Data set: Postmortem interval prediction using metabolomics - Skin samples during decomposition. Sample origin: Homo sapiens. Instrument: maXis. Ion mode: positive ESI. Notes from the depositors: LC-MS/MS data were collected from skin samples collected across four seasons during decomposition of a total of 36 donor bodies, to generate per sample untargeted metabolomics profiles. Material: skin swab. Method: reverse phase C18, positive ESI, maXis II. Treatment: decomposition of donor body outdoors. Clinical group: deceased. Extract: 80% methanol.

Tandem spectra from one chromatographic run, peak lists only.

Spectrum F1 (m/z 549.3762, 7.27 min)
97.0604|5%;181.0795|6%;204.1259|4%;209.1516|5%;233.0206|7%;233.0770|14%;259.1140|4%;262.1222|5%;277.2232|8%;280.2386|4%;311.1495|4%;337.1012|71%;337.9221|3%;338.0960|6%;339.0836|7%;381.1742|6%;421.2265|6%;484.3239|6%;484.4369|5%;493.1539|5%;541.9893|4%;545.6943|5%;546.4095|7%;547.2642|3%;547.3248|7%;547.3721|7%;547.4064|5%;549.3741|100%

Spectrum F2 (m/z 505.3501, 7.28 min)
101.0566|7%;199.0754|5%;201.9751|8%;204.1861|7%;217.1440|8%;258.1768|8%;274.1992|9%;333.2681|7%;337.1537|9%;363.3354|8%;369.1693|9%;376.6655|7%;377.0634|7%;377.1888|6%;399.3184|5%;401.3503|6%;412.3261|6%;424.3125|9%;441.3420|6%;443.3433|8%;445.2903|7%;448.2002|6%;483.3409|5%;488.3613|5%;502.3699|6%;503.2927|7%;503.3687|6%;505.3476|100%

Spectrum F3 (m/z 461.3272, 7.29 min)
95.0870|8%;105.0678|5%;109.0977|6%;165.1699|7%;171.1315|6%;175.1167|7%;189.0927|7%;193.1831|8%;197.1854|8%;199.1604|7%;226.0469|6%;233.1451|7%;249.1346|5%;253.1512|8%;293.1405|5%;309.2007|6%;316.2321|5%;353.3350|6%;371.1062|6%;415.3409|7%;422.3530|12%;425.3443|6%;427.3661|6%;440.3541|6%;441.3080|6%;458.3499|9%;459.3215|14%;461.3240|100%

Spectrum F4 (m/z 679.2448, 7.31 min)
337.1030|50%;338.1053|11%;365.1360|100%;366.1388|20%;367.1462|7%;514.4074|6%

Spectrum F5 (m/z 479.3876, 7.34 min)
89.0638|48%;105.0728|35%;109.0738|32%;125.1364|30%;127.1499|37%;133.0882|42%;174.1144|31%;177.1145|53%;183.0918|34%;235.2087|30%;257.1874|32%;283.1466|34%;301.1288|32%;359.2688|32%;397.3192|32%;415.3596|33%;419.3593|51%;425.3221|35%;425.3540|81%;444.3503|70%;459.3548|39%;461.3196|44%;461.3565|29%;462.3561|41%;465.3859|37%;477.3250|55%;477.3719|47%;479.3875|100%

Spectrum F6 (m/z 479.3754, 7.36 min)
139.1464|32%;163.0703|31%;173.1349|27%;207.0947|21%;212.1534|26%;243.1714|32%;247.1282|29%;257.1591|31%;265.1680|23%;281.1696|28%;318.2199|27%;319.1530|21%;341.2738|34%;397.3338|32%;401.3130|22%;417.3198|22%;425.3340|34%;426.3282|34%;427.3426|24%;431.3474|25%;433.3756|23%;437.3004|26%;443.2725|25%;443.3506|78%;461.3573|100%;462.3640|24%;463.3503|30%;477.3911|29%

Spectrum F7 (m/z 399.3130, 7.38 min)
137.1366|42%;163.0649|38%;182.0585|52%;185.1384|45%;202.1726|48%;203.1256|59%;213.0039|51%;214.9787|35%;220.9283|39%;241.0719|42%;245.1951|38%;257.2293|66%;265.2598|57%;271.0701|45%;295.2405|49%;303.2163|51%;312.2368|73%;313.2569|39%;315.2983|53%;341.2607|43%;341.3027|42%;353.3506|57%;380.3641|37%;383.3336|48%;397.1666|62%;397.2574|91%;397.3134|100%;397.3572|92%

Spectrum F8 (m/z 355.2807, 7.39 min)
101.0312|17%;160.9980|7%;173.1343|26%;179.1424|10%;181.0895|28%;190.8931|7%;240.1401|14%;265.2688|24%;293.2157|16%;313.1915|14%;313.2971|10%;314.2664|16%;319.2867|7%;331.2786|30%;335.3068|18%;338.3546|8%;353.2747|17%;353.3137|20%;355.2771|100%

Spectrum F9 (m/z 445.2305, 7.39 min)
111.1159|9%;143.0761|16%;161.1361|17%;163.0794|12%;165.0810|10%;169.1077|12%;173.0972|20%;174.1011|10%;176.1172|13%;179.0721|12%;180.0554|12%;191.1016|10%;193.2014|9%;231.1935|10%;247.1721|11%;315.0889|12%;315.2858|10%;333.3033|11%;368.3324|9%;389.1621|16%;412.3752|15%;427.2894|15%;427.3494|21%;442.3438|10%;443.2258|12%;443.2607|16%;443.3367|100%;445.2343|49%

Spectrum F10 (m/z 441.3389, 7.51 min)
97.0645|59%;111.1193|46%;123.0731|54%;133.1046|66%;159.0657|68%;159.1028|55%;161.0943|56%;173.1343|55%;175.1447|100%;177.1720|56%;183.0993|51%;191.1870|54%;203.1732|46%;205.1531|57%;205.1847|91%;219.1874|48%;224.1709|53%;233.0476|52%;257.2418|48%;261.1428|48%;263.1911|50%;313.2482|80%;335.2490|53%;355.2545|48%;423.2940|85%;423.3320|86%;423.3715|65%;425.2198|68%

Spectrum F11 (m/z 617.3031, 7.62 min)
159.0245|2%;159.0979|3%;175.9552|3%;177.0280|8%;179.0598|3%;231.0256|2%;259.0038|3%;269.1404|10%;270.1406|2%;275.0248|3%;275.9966|3%;315.0978|16%;331.0905|3%;333.0998|3%;335.2332|2%;351.1222|3%;368.3091|2%;389.1691|9%;442.3187|2%;487.1663|6%;517.2667|3%;543.2313|6%;561.2451|3%;562.2568|2%;614.4971|4%;615.4066|3%;615.4407|5%;617.3059|100%

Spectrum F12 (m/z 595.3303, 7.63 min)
99.0055|24%;109.1061|13%;173.1082|13%;180.9853|100%;198.9957|19%;229.1467|14%;237.0577|25%;287.2745|15%;293.0998|15%;296.9969|14%;297.2453|15%;313.2065|15%;319.0659|15%;349.1697|18%;363.1168|19%;367.1693|16%;367.1871|15%;409.0864|22%;409.1228|18%;447.3206|18%;465.1840|67%;521.2192|16%;521.2682|30%;539.1866|20%;539.2573|34%;593.3298|22%;593.4061|19%;595.3265|98%

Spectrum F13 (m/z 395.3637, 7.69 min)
83.0788|14%;97.1038|11%;119.0872|15%;121.1071|10%;133.0927|9%;157.1065|19%;159.1110|11%;161.1290|25%;164.1466|9%;173.1360|29%;187.1526|21%;189.1411|10%;200.1591|15%;217.1933|10%;224.2398|13%;227.1706|8%;241.1836|23%;255.2124|20%;275.2805|18%;315.3054|9%;320.2447|12%;330.1674|10%;347.1833|9%;349.1580|15%;367.1996|10%;377.2362|13%;379.3517|10%;395.3587|100%

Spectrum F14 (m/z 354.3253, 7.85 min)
85.0812|43%;93.0722|46%;99.1193|57%;122.1068|73%;127.1112|51%;171.1464|68%;199.1482|26%;205.1981|44%;213.1577|86%;233.0903|36%;233.1109|52%;236.1592|36%;242.2176|57%;243.1479|43%;251.2440|33%;295.2160|29%;295.2482|46%;313.2577|44%;313.2868|29%;318.3189|31%;331.2145|40%;331.3045|92%;331.3361|36%;335.2818|34%;335.3311|100%;349.3099|42%;352.2187|29%;352.3057|30%

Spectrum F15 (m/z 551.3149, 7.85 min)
153.0924|4%;167.0734|4%;198.0505|5%;238.1479|4%;293.2184|3%;305.2081|5%;321.1603|3%;322.1718|3%;323.7238|5%;338.1140|4%;338.1479|3%;400.3492|4%;401.1105|4%;449.1545|3%;449.2630|10%;450.2336|4%;451.0591|4%;451.2566|5%;477.2177|5%;495.2211|8%;495.2780|8%;496.3538|5%;497.2668|7%;511.2383|4%;548.4243|3%;549.3212|6%;549.3731|5%;551.3204|100%

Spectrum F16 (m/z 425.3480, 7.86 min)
91.0334|35%;95.0402|50%;95.0538|44%;109.0662|65%;109.0875|37%;115.0780|47%;127.1167|38%;132.9670|38%;159.1111|38%;161.0849|38%;180.9857|82%;203.1368|45%;214.1551|38%;238.0531|42%;246.2089|49%;251.1687|36%;261.1889|37%;268.1477|35%;268.1836|39%;273.1785|36%;287.1719|38%;291.2571|56%;295.2260|37%;299.2010|38%;379.2858|40%;407.3588|35%;423.2570|51%;423.3333|100%

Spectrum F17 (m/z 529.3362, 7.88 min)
93.0616|22%;169.1184|26%;177.0511|19%;181.0860|24%;189.0526|21%;195.0724|53%;196.0661|19%;197.0516|23%;197.0873|22%;223.0636|20%;225.0662|20%;245.1046|19%;245.1341|66%;251.0562|89%;269.0649|80%;270.0609|21%;325.1305|100%;339.2152|27%;339.3107|27%;345.1017|21%;359.2002|30%;381.1760|31%;409.3503|22%;451.3634|23%;485.3598|36%;509.3844|58%;512.2500|18%;514.3625|19%

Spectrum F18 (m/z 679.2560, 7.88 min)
114.0807|5%;177.0563|5%;247.1713|5%;249.0827|4%;331.2445|4%;337.0432|4%;337.1048|62%;338.1129|5%;351.2105|5%;365.0810|10%;365.1342|100%;366.0940|6%;366.1425|29%;366.2082|5%;367.0822|4%;427.2264|5%;516.4589|7%;517.4673|4%;631.3473|4%;677.2614|5%;677.4945|12%

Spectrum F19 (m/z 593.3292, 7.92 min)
111.1160|47%;113.0625|51%;131.0744|51%;132.9862|53%;133.0339|52%;157.1227|49%;189.1080|100%;207.1309|51%;244.2019|42%;255.0354|55%;261.2054|43%;263.2135|53%;277.2214|47%;279.2063|58%;293.2030|53%;303.1375|47%;307.1603|52%;307.1938|46%;313.2205|53%;355.0745|50%;391.1549|47%;401.2037|42%;535.2082|47%;537.2577|55%;537.2924|69%;577.4362|60%;591.2864|75%;591.3936|53%

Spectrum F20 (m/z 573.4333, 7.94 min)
119.0929|6%;125.1293|6%;165.0821|4%;204.1891|5%;213.1628|7%;237.1549|5%;267.1449|4%;271.2107|3%;273.0343|4%;295.2216|5%;299.2702|4%;315.1970|5%;319.2291|5%;320.3023|5%;321.1879|5%;337.0844|7%;338.1159|4%;342.2399|5%;365.0817|4%;365.1454|7%;371.1971|4%;414.3859|4%;455.3407|5%;456.3407|5%;513.2485|6%;537.4843|4%;571.4395|6%;573.4285|100%

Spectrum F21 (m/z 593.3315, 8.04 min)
115.0770|9%;153.0652|8%;155.0821|5%;183.1420|6%;205.0849|6%;233.0827|5%;243.1767|5%;283.2583|6%;295.2205|5%;297.2198|7%;379.3811|7%;383.3378|7%;391.2057|5%;409.2449|6%;425.1357|5%;487.2932|5%;491.2441|5%;493.2544|6%;530.7285|5%;537.2629|8%;538.2479|8%;551.3684|5%;577.4992|6%;578.5035|5%;590.4437|7%;591.4171|7%;591.4621|8%;593.3325|100%

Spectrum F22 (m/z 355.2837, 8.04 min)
83.0853|14%;95.0859|9%;109.0976|33%;117.0419|11%;131.0711|9%;143.0562|11%;169.0979|12%;187.1454|8%;216.1787|12%;232.9966|5%;251.2200|12%;280.2413|10%;285.2484|5%;295.2815|22%;303.2849|10%;313.2982|14%;325.0060|5%;331.2152|7%;331.3047|25%;332.3094|9%;353.2469|15%;353.3064|22%;355.2873|100%

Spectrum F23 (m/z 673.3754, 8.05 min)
99.0742|18%;115.0751|33%;117.0910|16%;137.1113|23%;193.1258|18%;229.1688|23%;245.1445|15%;249.2512|16%;265.1664|16%;267.1542|17%;273.0099|17%;277.0413|20%;277.1411|16%;315.1497|16%;349.2531|19%;399.2123|15%;407.1746|23%;407.2072|100%;408.1861|16%;425.3262|15%;431.1085|17%;447.2892|21%;563.3690|24%;611.5286|17%;617.3115|38%;618.3171|23%;670.9227|24%;671.4825|20%

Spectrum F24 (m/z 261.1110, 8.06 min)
211.0874|82%;258.7625|100%

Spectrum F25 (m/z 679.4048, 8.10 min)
100.8884|5%;117.0655|5%;125.0922|6%;159.1454|6%;175.1334|12%;191.1455|6%;233.1746|10%;245.1316|6%;285.0930|9%;311.2863|8%;337.1026|16%;365.1154|11%;365.1358|10%;366.0252|5%;366.1376|6%;366.1612|5%;373.2831|5%;471.2938|6%;472.3002|6%;494.4260|5%;579.4435|6%;603.3157|5%;623.3372|12%;661.4794|6%;675.4381|6%;677.3663|9%;677.3923|9%;679.4001|100%

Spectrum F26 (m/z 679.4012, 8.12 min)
117.0921|24%;157.1065|21%;159.1302|18%;175.0605|14%;175.1342|51%;177.1162|12%;189.1294|14%;199.0332|28%;230.0404|22%;230.9993|17%;233.0824|15%;233.1616|23%;243.1252|15%;256.0919|14%;277.2566|12%;291.2091|14%;309.2361|13%;311.2943|12%;337.0715|15%;337.1077|22%;365.1329|100%;366.1476|20%;380.2748|14%;447.3002|14%;595.3443|13%;663.3533|17%;677.3653|14%;679.4090|78%

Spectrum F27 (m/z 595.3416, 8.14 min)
105.0300|15%;171.0956|21%;201.0947|23%;259.1087|16%;259.1963|22%;297.2034|15%;297.2389|17%;311.2967|20%;325.2423|18%;337.2094|15%;367.1501|23%;396.4214|16%;403.0535|21%;411.3025|15%;417.2167|24%;441.3548|30%;512.2944|22%;526.3107|16%;530.4731|19%;537.2522|26%;539.2831|23%;559.3887|17%;592.3535|16%;593.3033|15%;593.3399|19%;593.3892|18%;593.4229|22%;595.3366|100%

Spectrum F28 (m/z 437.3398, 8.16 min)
164.0859|8%;164.9948|15%;165.1192|6%;187.0761|16%;203.1733|11%;225.2082|16%;229.1058|12%;231.1286|9%;231.1745|10%;242.1811|11%;265.2148|11%;287.1559|11%;287.2698|8%;297.2614|11%;337.1262|12%;341.2854|8%;367.2523|11%;371.1960|15%;389.3505|14%;402.3486|9%;403.3156|11%;404.3618|12%;419.2980|9%;419.3402|17%;419.4047|9%;435.3239|7%;435.3525|9%;437.3366|100%

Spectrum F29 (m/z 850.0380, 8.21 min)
167.1048|18%;173.9941|16%;219.2137|20%;258.2252|16%;269.1868|19%;279.1995|16%;297.9272|18%;320.8925|17%;321.2152|24%;323.2616|15%;363.2003|21%;391.9404|19%;397.3280|16%;405.3304|24%;504.3640|16%;547.2497|21%;632.5419|23%;669.5173|19%;675.9751|26%;686.5710|20%;737.5115|17%;807.8694|21%;807.9930|100%;808.9754|20%;809.0190|29%;831.3266|17%;833.2477|16%;847.6017|24%

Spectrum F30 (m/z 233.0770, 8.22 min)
107.7447|16%;233.0758|100%

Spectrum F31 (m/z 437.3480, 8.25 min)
95.0505|69%;141.0916|62%;141.1203|53%;159.1186|60%;175.1470|62%;177.1246|55%;191.1218|78%;195.1151|69%;201.1582|62%;217.1267|78%;235.2543|100%;238.0759|65%;261.1700|86%;264.9891|62%;273.1778|73%;285.2351|69%;291.2319|55%;301.2629|63%;325.1981|91%;341.2308|51%;347.2684|55%;353.2664|87%;355.2556|65%;383.2696|91%;383.3119|60%;396.2989|76%;397.3051|56%;435.3525|65%

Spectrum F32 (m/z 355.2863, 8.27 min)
110.1013|11%;175.1144|56%;222.0376|55%;236.9922|49%;241.2000|33%;265.0074|74%;291.8022|19%;299.2408|38%;331.2748|80%;331.2881|100%;332.2744|41%;338.3562|42%;339.3562|34%;353.1980|43%

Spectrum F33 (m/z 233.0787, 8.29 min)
233.0050|8%;233.0256|10%;233.0758|100%;233.1326|8%

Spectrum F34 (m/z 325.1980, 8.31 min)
208.2248|7%;211.1495|5%;212.9701|5%;220.1671|16%;285.2455|13%;307.3020|10%;323.2932|10%;325.1974|100%

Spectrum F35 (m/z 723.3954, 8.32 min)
115.0387|12%;115.0730|15%;171.1081|13%;193.1239|13%;193.1504|11%;211.1382|12%;245.1427|11%;264.0792|16%;325.0019|14%;325.0219|12%;343.0150|12%;389.1253|18%;389.2701|12%;398.3876|12%;470.2614|18%;505.3287|11%;536.2632|13%;578.3341|13%;593.3238|42%;603.4364|12%;649.2871|18%;651.3828|13%;663.4831|13%;720.5140|12%;721.3704|14%;721.4097|13%;721.4902|15%;723.3981|100%

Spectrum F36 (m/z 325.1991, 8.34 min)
165.0842|14%;211.0843|16%;214.1619|4%;272.3076|4%;323.2269|9%;325.1977|100%

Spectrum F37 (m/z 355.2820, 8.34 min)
111.1206|72%;143.1079|70%;215.2576|80%;222.0330|81%;233.7903|39%;266.1394|53%;305.3273|100%;312.2842|65%;312.3130|39%;331.2814|54%;353.2278|46%;353.2794|77%

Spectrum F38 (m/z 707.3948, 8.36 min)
102.1014|5%;115.0518|6%;115.0718|5%;117.0897|32%;160.1287|6%;175.1341|34%;176.1263|6%;217.1822|5%;231.1713|5%;233.1729|19%;234.1809|5%;252.1641|5%;262.1965|5%;281.2123|5%;289.2091|5%;291.1867|7%;291.2188|13%;293.2050|5%;349.2615|7%;365.1271|16%;407.2991|5%;425.2904|7%;449.2101|5%;465.3549|6%;533.2772|5%;704.5341|6%;705.3635|8%;707.3958|100%

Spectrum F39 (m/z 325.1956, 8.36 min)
97.0680|8%;105.0690|12%;159.0824|16%;184.1262|12%;215.1713|13%;223.1324|12%;241.1969|14%;282.1101|5%;284.2928|6%;285.0135|4%;323.1777|12%;323.3411|8%;325.1993|100%

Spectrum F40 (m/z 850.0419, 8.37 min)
99.0840|19%;233.1763|16%;272.9263|21%;281.2301|22%;282.0471|17%;294.2221|20%;359.3256|17%;415.3395|19%;416.3685|23%;417.3656|18%;433.3125|23%;434.3187|16%;434.3595|18%;437.3421|70%;438.3414|37%;439.3292|25%;450.2171|18%;451.8419|16%;457.3435|21%;525.8428|25%;543.9586|22%;766.3530|18%;772.4720|15%;807.9023|24%;807.9963|100%;830.5971|18%;847.5880|26%;847.6270|30%

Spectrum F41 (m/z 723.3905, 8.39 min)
175.1297|8%;175.1509|8%;176.1391|5%;236.0670|5%;251.1297|11%;251.1804|5%;253.0668|6%;267.2709|5%;273.0801|6%;277.1965|5%;281.1337|5%;310.2799|7%;321.1161|6%;321.1483|5%;337.0616|5%;337.1064|14%;349.1049|5%;371.1767|6%;393.2380|5%;479.2593|5%;505.3145|6%;537.0983|5%;611.2602|8%;668.3033|5%;691.4970|5%;704.4440|5%;721.4484|5%;723.3909|100%

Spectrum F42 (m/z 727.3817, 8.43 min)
215.1466|8%;245.1250|10%;255.1926|8%;265.0524|8%;286.1522|7%;312.1482|10%;319.1643|8%;325.1790|10%;329.2002|8%;333.1668|8%;336.9836|8%;337.0426|8%;337.1042|100%;338.0841|13%;338.1252|15%;397.3251|8%;403.2950|8%;429.2724|10%;519.1458|7%;555.1946|8%;568.4949|18%;717.1817|7%;723.3687|16%;724.3849|32%;725.3538|15%;725.3901|10%;725.4607|15%;725.5233|19%

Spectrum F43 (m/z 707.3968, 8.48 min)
102.0595|10%;165.1194|8%;179.0297|13%;193.1419|8%;240.2378|8%;262.1410|9%;265.1301|7%;275.2003|10%;283.2634|8%;287.1821|9%;312.0821|10%;315.0282|12%;347.0197|8%;359.2221|8%;365.1281|26%;373.1906|8%;383.3618|7%;419.3609|7%;425.2022|7%;451.2144|7%;521.1553|7%;543.4768|6%;579.2591|12%;651.3188|7%;652.2643|9%;689.5321|7%;705.4501|10%;707.3956|100%

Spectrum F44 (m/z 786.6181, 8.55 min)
115.0716|26%;117.0966|21%;123.1123|20%;157.1127|32%;175.1340|23%;184.0791|36%;243.2015|36%;243.2224|26%;244.2054|21%;260.2422|50%;276.2304|40%;278.2520|39%;461.2761|21%;588.4725|28%;588.5256|100%;589.5371|27%;604.4901|22%;606.5428|53%;607.5346|24%;623.4805|25%;750.5205|36%;750.5866|74%;751.6010|39%;752.5746|26%;783.4780|23%;783.5337|30%;783.6021|28%;784.5082|29%

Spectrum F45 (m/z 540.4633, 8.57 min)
91.0535|8%;126.0924|11%;139.0752|10%;151.0874|10%;156.0974|15%;157.0732|8%;174.0965|13%;175.0938|14%;191.1674|13%;241.1035|11%;255.1864|7%;263.1392|10%;279.0229|7%;282.2675|8%;283.2140|13%;299.2136|11%;299.2722|7%;299.2957|10%;414.3349|12%;494.4411|11%;506.3958|7%;521.3688|7%;522.3408|7%;522.4393|18%;523.4573|7%;537.5257|12%;538.3505|8%;540.4692|100%

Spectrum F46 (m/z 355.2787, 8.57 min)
111.1003|17%;133.0830|11%;149.1380|11%;173.0937|3%;209.2316|9%;239.2293|9%;310.3361|8%;317.2514|8%;336.3000|10%;337.3037|12%;338.3089|10%;352.6874|4%;353.1581|9%;353.2416|12%;353.3105|6%;355.2786|100%

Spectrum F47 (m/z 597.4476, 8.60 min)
93.0657|27%;177.1661|30%;190.1176|23%;203.0623|28%;234.1029|20%;249.2042|14%;264.2454|16%;279.2256|24%;285.1545|17%;291.1676|23%;293.2500|22%;297.2444|22%;309.2407|20%;310.3257|27%;378.3015|14%;413.3131|20%;423.3618|100%;424.3479|29%;424.3732|40%;429.3788|15%;439.3030|18%;443.3112|14%;459.2091|12%;566.3405|15%;580.5146|16%;595.3967|27%;595.4597|30%;595.4919|61%

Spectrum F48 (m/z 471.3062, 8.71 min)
97.1026|5%;110.0835|7%;159.1178|5%;173.0522|3%;208.0859|5%;228.1277|3%;337.3363|5%;353.2074|3%;395.3878|3%;408.3409|5%;410.3378|4%;413.3150|3%;413.3916|3%;415.3922|4%;428.3594|6%;431.4084|3%;433.2935|3%;433.4095|3%;451.3713|4%;452.4780|4%;453.2376|4%;453.3222|4%;455.3121|3%;467.3495|2%;468.3640|5%;468.4415|3%;469.3722|12%;471.3037|100%

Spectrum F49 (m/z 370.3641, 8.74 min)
124.0072|28%;126.1389|71%;139.1289|52%;141.1604|74%;159.0859|18%;201.1469|75%;283.2732|100%;295.1953|51%;299.0685|71%;300.1931|66%;353.3540|31%;368.3023|97%;368.4200|94%;368.6908|45%

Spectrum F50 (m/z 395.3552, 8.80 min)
81.0698|42%;105.0759|29%;107.0888|27%;121.1000|31%;123.1160|36%;139.1046|30%;139.1504|54%;156.1048|30%;158.1183|27%;159.1128|52%;174.1427|32%;195.1256|50%;202.1606|25%;218.1918|38%;239.1124|29%;239.1765|29%;239.2397|29%;269.2141|29%;270.2299|29%;289.2849|28%;297.2447|36%;301.2546|27%;324.2722|25%;327.2962|25%;375.3588|34%;377.3229|34%;393.2903|31%;393.3264|100%

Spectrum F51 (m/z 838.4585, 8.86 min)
117.0955|50%;175.1355|56%;186.1259|69%;247.1543|57%;272.1831|43%;273.1912|59%;283.2057|69%;309.1104|43%;309.1927|64%;337.1097|48%;368.9520|42%;381.3180|44%;395.3429|58%;437.3033|43%;480.1571|42%;596.2003|50%;611.2648|45%;612.9166|48%;618.2764|46%;621.4469|52%;633.3131|48%;659.4926|43%;752.5379|44%;755.4984|42%;835.4907|100%;835.9946|64%;836.4755|98%;836.6195|43%
